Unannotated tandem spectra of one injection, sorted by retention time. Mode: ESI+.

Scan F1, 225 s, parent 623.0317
strong (>30%): 477.984 540.004 623.032
medium (5-30%): 331.944 351.950 393.963 413.970 415.966 455.983 475.990 541.006 558.015
weak (<5%): 269.924 289.930 290.914 353.945 395.959 457.980

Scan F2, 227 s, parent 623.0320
strong (>30%): 540.004 623.032
medium (5-30%): 331.944 351.951 393.964 413.971 415.965 455.983 475.990 477.985 541.007 558.014
weak (<5%): 289.932 353.946 457.978 478.984

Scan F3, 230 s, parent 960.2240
strong (>30%): 339.183 644.012
medium (5-30%): 340.183 341.199 342.201 357.195 622.033 632.518 645.013

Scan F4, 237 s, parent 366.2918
strong (>30%): 191.161
medium (5-30%): 95.058 97.035 107.060 109.074 121.078 123.090 133.077 135.092 137.110 147.093 149.110 159.095 161.112 163.127 175.130 177.145 188.902 192.163 201.148 217.179 289.240
weak (<5%): 83.056 189.145 242.933 259.227 271.231 366.295

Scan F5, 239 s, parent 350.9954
strong (>30%): 348.279 349.283
weak (<5%): 109.074 123.090 124.092 158.905 178.028 234.942 291.959 298.965

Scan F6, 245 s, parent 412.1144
strong (>30%): 376.136 378.133
medium (5-30%): 111.016 123.055 187.033 377.140 379.137 412.115
weak (<5%): 142.063 145.017 159.033 252.146 300.126

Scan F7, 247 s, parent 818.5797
strong (>30%): 114.066 142.063 227.158 255.154 340.250 453.339 566.427 567.428
medium (5-30%): 143.066 196.115 228.163 256.159 341.254 454.342 568.430
weak (<5%): 115.070 145.111 622.035

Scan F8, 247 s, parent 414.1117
strong (>30%): 376.136 378.134
medium (5-30%): 123.054 125.072 145.020 151.053 159.038 187.034 189.028 200.066 218.078 377.140 379.136 380.131 412.113 414.111
weak (<5%): 127.005 172.072 220.080 252.147

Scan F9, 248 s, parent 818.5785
strong (>30%): 142.064 196.115 255.157 340.251 453.338 566.425
medium (5-30%): 114.065 143.066 227.158 341.256 454.341 567.430 568.432
weak (<5%): 115.012 228.158 256.154 258.207

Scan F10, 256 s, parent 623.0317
strong (>30%): 540.004 623.032
medium (5-30%): 289.930 331.944 351.951 393.963 413.970 415.967 455.983 475.990 477.984 541.005 558.015
weak (<5%): 269.924 290.916 291.927 353.948 373.957 395.959 457.980

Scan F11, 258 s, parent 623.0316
strong (>30%): 477.986 540.003 623.032
medium (5-30%): 289.931 331.944 351.950 393.964 413.970 415.966 455.983 475.990 541.006 558.014
weak (<5%): 329.948 373.956 457.979

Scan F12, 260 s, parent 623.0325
strong (>30%): 540.004 623.033
medium (5-30%): 289.931 331.944 351.951 393.963 413.972 415.967 455.982 475.990 477.984 541.007 558.015
weak (<5%): 269.924 290.915 333.940 353.948 395.959 457.979 478.986

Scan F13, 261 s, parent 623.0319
strong (>30%): 477.985 540.004 623.032
medium (5-30%): 289.931 331.943 351.951 393.964 395.958 413.971 415.968 455.982 457.979 475.989 541.007 558.014
weak (<5%): 269.924 290.916 353.947 391.969 478.984

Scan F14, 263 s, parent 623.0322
strong (>30%): 477.985 540.004 623.032
medium (5-30%): 289.930 331.943 351.951 393.963 413.970 415.967 455.982 457.978 475.990 541.006 558.014
weak (<5%): 269.924 353.947 395.959

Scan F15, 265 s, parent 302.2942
strong (>30%): 302.294
medium (5-30%): 88.047 102.066 106.058 130.978 284.282
weak (<5%): 79.024 84.931 95.057 117.044 131.059 133.076 148.100 148.987 159.095 187.130 199.129 224.926 226.886 234.958 239.169 258.268 285.294

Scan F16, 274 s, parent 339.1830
strong (>30%): 319.217 337.226
medium (5-30%): 121.075 130.979 148.990 162.899 165.075 166.078 180.911 262.993 280.927 320.222 339.186
weak (<5%): 152.063 232.914

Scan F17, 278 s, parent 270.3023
strong (>30%): 270.303
medium (5-30%): 186.202
weak (<5%): 84.930 97.963 102.102 114.103 135.984 156.996 171.098 174.884 184.185 185.187 187.206

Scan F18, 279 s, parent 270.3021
strong (>30%): 186.202 270.302
weak (<5%): 102.100 184.185 187.206

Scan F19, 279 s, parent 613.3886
strong (>30%): 167.085 613.388
medium (5-30%): 93.042 119.060 121.075 135.057 145.078 149.073 151.052 157.080 161.042 161.073 161.110 165.069 169.080 171.098 177.069 189.110 197.079 197.116 201.109 207.121 221.138 243.123 249.112 286.179 301.170 378.246

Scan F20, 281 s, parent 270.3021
strong (>30%): 270.302
medium (5-30%): 186.202
weak (<5%): 98.957 102.100 184.186 187.205

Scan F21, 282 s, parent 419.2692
strong (>30%): 419.271
medium (5-30%): 206.911 214.899 377.219
weak (<5%): 234.992

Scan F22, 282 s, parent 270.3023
strong (>30%): 186.202 270.302
weak (<5%): 84.930 97.964 102.102 140.999 162.899 170.939 184.185 187.204 188.900 202.084 242.936 254.233

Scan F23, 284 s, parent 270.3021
strong (>30%): 186.203 270.302
medium (5-30%): 184.185
weak (<5%): 95.057 102.102 109.072 115.974 118.969 148.993 150.915 158.168 187.206 226.237

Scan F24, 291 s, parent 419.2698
strong (>30%): 419.269
medium (5-30%): 116.046 130.978 180.908 251.096 293.936 296.982 349.217 377.226 399.320 416.282 417.208

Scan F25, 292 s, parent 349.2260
strong (>30%): 349.225
medium (5-30%): 120.952 143.062 161.109 170.887 207.054 307.178 347.247
weak (<5%): 234.961 254.907 289.134

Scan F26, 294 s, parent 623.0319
strong (>30%): 477.985 540.004 623.032
medium (5-30%): 289.931 331.944 351.952 393.963 413.971 415.967 455.982 457.980 475.990 541.005 558.015
weak (<5%): 269.923 290.913 333.940 353.946 373.956

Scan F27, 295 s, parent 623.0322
strong (>30%): 540.004 623.032
medium (5-30%): 289.932 331.945 351.951 393.963 413.970 415.967 455.983 475.991 477.985 541.007 558.015
weak (<5%): 269.924 290.917 457.978

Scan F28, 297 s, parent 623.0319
strong (>30%): 477.986 540.004 623.032
medium (5-30%): 289.931 329.948 331.944 351.952 393.964 413.971 415.966 455.982 457.978 475.990 541.008 558.016
weak (<5%): 125.966 269.923 287.935 290.915 353.947 373.957 395.959 559.018

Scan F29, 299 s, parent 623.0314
strong (>30%): 477.985 540.004 623.032
medium (5-30%): 289.931 331.944 351.952 393.963 413.972 415.966 455.983 475.990 541.008 558.016
weak (<5%): 290.914 329.950 353.948 373.953 395.958 457.980 559.020

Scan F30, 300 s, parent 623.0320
strong (>30%): 477.985 540.003 623.032
medium (5-30%): 289.931 331.943 351.951 393.963 413.970 415.966 455.982 475.989 541.007 558.014
weak (<5%): 287.935 329.948 333.939 353.945 373.957 457.979

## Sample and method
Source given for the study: Rivulariaceae
Acquired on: maXis
Preparation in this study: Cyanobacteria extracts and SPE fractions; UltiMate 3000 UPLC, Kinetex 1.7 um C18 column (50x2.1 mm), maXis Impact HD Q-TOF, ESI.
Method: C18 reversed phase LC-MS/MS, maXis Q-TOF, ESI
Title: Cyanobacteria extracts and fractions - LC-MSMS
